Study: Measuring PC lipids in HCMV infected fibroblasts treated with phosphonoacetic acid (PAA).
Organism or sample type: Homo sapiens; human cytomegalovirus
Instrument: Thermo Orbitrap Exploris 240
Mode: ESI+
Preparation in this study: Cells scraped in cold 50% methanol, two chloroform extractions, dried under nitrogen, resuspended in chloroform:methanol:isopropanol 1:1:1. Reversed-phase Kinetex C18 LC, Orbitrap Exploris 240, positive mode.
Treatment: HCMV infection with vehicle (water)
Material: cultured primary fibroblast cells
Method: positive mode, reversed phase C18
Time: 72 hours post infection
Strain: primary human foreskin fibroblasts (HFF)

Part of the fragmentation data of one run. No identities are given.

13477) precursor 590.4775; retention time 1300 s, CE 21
strong (>30%): 102.1278
medium (5-30%): 83.9459 138.9487 236.0188 330.8452 495.8567

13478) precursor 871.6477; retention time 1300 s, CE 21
strong (>30%): 209.2012
medium (5-30%): 116.0757 327.1462 351.0355 424.4720 647.0596 871.6474

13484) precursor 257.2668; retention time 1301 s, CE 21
strong (>30%): 257.2670
weak (<5%): 64.9714 69.9952 112.8638 144.0956 195.0126 196.0055 231.9861

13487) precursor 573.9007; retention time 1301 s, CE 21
strong (>30%): 103.9895 115.1140 355.3388 372.8969 422.3439

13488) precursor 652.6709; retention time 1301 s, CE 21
strong (>30%): 88.1120 652.6703
medium (5-30%): 76.9528 565.5663 593.5953

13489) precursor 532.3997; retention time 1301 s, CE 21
strong (>30%): 142.1226
medium (5-30%): 64.9671 95.8598 205.2556 518.1915

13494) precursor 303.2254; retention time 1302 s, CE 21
strong (>30%): 102.1278
medium (5-30%): 88.1121 227.0367

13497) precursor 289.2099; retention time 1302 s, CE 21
strong (>30%): 88.1120
medium (5-30%): 88.0031 103.8921 108.0310 216.1317 271.3342

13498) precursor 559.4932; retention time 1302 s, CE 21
strong (>30%): 64.9773 77.9060 170.1539 379.8162
medium (5-30%): 75.0166 126.0271 173.8284 300.0891 338.7291 347.0800

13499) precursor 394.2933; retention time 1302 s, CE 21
strong (>30%): 138.0029 149.0234 150.0269 162.2132 209.1177 333.8127 350.0375
medium (5-30%): 56.9230 177.1421 195.1235

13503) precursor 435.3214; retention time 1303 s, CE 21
strong (>30%): 79.7191 211.5039 382.6850 435.3238
medium (5-30%): 57.1428 58.3686 67.7372 72.2374 79.2681 86.7663 107.9683 123.1807

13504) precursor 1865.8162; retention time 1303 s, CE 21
strong (>30%): 162.1301 170.0708 197.4964 198.7147 202.0898 202.7944 217.5778 244.1579 279.4830 641.3841 724.3555 1171.7004 1312.5781 1392.5498

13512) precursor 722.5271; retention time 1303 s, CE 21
strong (>30%): 663.4529 722.5266
medium (5-30%): 495.2650 551.3292 607.3906
weak (<5%): 125.9201 134.1450 185.0883 296.1386 314.9509 356.9452 424.6553 662.9583

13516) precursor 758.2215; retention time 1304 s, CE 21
strong (>30%): 158.9639 222.0837 251.2154 281.0508 299.0620 300.0624 301.0604 329.8380 341.0212 359.0288 361.0251 417.0357 503.1069 703.5528 715.6776

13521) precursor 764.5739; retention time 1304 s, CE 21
strong (>30%): 102.1277 764.5743

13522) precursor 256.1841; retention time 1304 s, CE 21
strong (>30%): 256.1841
weak (<5%): 125.1074 194.0093

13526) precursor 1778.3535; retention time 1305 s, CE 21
strong (>30%): 165.3967 209.7510 210.1753 290.0358 304.9680 566.0338

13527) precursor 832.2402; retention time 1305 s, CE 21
strong (>30%): 355.0697 832.2387
medium (5-30%): 141.0051 170.1903 221.0847 239.0947 281.0515 281.8636 285.0108 299.0611 359.0278 371.1677 415.0345 732.9794 783.8755

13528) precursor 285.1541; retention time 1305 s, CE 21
strong (>30%): 116.9661 159.0130 201.0597 243.1069 285.1544
medium (5-30%): 236.2369 241.0912

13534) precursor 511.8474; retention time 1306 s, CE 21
strong (>30%): 89.0598 133.0860 229.7823 327.2003 357.9608 406.7932 478.2221

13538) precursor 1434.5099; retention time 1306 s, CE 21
strong (>30%): 151.7208 609.5080 897.6390 974.1025

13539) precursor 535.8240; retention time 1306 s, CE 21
strong (>30%): 281.0515 330.8445 535.8245
medium (5-30%): 62.0144 103.0799 135.8352 202.9440 461.3546 525.4619

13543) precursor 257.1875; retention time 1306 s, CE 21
strong (>30%): 257.1875
weak (<5%): 116.0630 130.9820 195.0124 233.8802

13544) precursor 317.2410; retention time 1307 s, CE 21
strong (>30%): 102.1277
medium (5-30%): 55.9527 88.8684 126.9097 148.8532 149.1829 175.0395

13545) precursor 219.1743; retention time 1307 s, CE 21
strong (>30%): 219.1743
weak (<5%): 68.9029 72.8964 130.9037 158.9700 183.2138 204.2232

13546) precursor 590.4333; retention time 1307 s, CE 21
strong (>30%): 102.1278 590.4309
medium (5-30%): 80.0981 87.9143 120.1184 330.8446 383.1498 431.5035 586.8181

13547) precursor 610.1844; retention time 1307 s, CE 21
strong (>30%): 355.0699 610.1844
medium (5-30%): 221.0840 281.0509 290.0446 299.0615 315.8836 374.3620 439.7229 537.5317 546.5213

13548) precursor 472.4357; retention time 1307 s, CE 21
strong (>30%): 82.0255 102.1278 137.9241 150.1276 152.1340 152.1424 347.1092 442.0394

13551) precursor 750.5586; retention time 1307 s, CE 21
strong (>30%): 88.1121 750.5585

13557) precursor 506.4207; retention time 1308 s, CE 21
strong (>30%): 60.9150 116.1069 196.0788 209.9921 236.9380 288.0786 298.0532

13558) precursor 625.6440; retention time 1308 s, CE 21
strong (>30%): 88.1121 625.6387
medium (5-30%): 90.1036 358.9908 438.8114 458.8181 513.2578

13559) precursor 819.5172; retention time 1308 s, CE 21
strong (>30%): 141.0713 156.1750 188.1854 230.9666 385.1214 413.4207 450.7362 582.3378 700.9823 747.8294

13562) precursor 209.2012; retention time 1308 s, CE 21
strong (>30%): 209.2010
weak (<5%): 149.0233 167.0339

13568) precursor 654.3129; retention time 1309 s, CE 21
strong (>30%): 88.1121
medium (5-30%): 102.1279 166.0306

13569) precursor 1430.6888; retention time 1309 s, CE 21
strong (>30%): 202.2095 314.9651 400.2527 427.1932

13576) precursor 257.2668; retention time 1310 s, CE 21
strong (>30%): 257.2668
weak (<5%): 102.8769 136.8259 177.0415 179.9532 195.0130 196.0058 197.9106

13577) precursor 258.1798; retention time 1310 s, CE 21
strong (>30%): 258.1789
medium (5-30%): 196.0053
weak (<5%): 54.9257 82.0597 84.0788 216.1259 233.9432

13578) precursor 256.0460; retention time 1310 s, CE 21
strong (>30%): 194.0092 256.0462
medium (5-30%): 125.1072

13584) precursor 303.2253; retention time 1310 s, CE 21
strong (>30%): 102.1276
medium (5-30%): 88.1121 96.0755 207.0020

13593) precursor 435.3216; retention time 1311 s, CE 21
strong (>30%): 81.0772 145.9780 287.0050 293.9597 377.3759 384.2690 435.3250
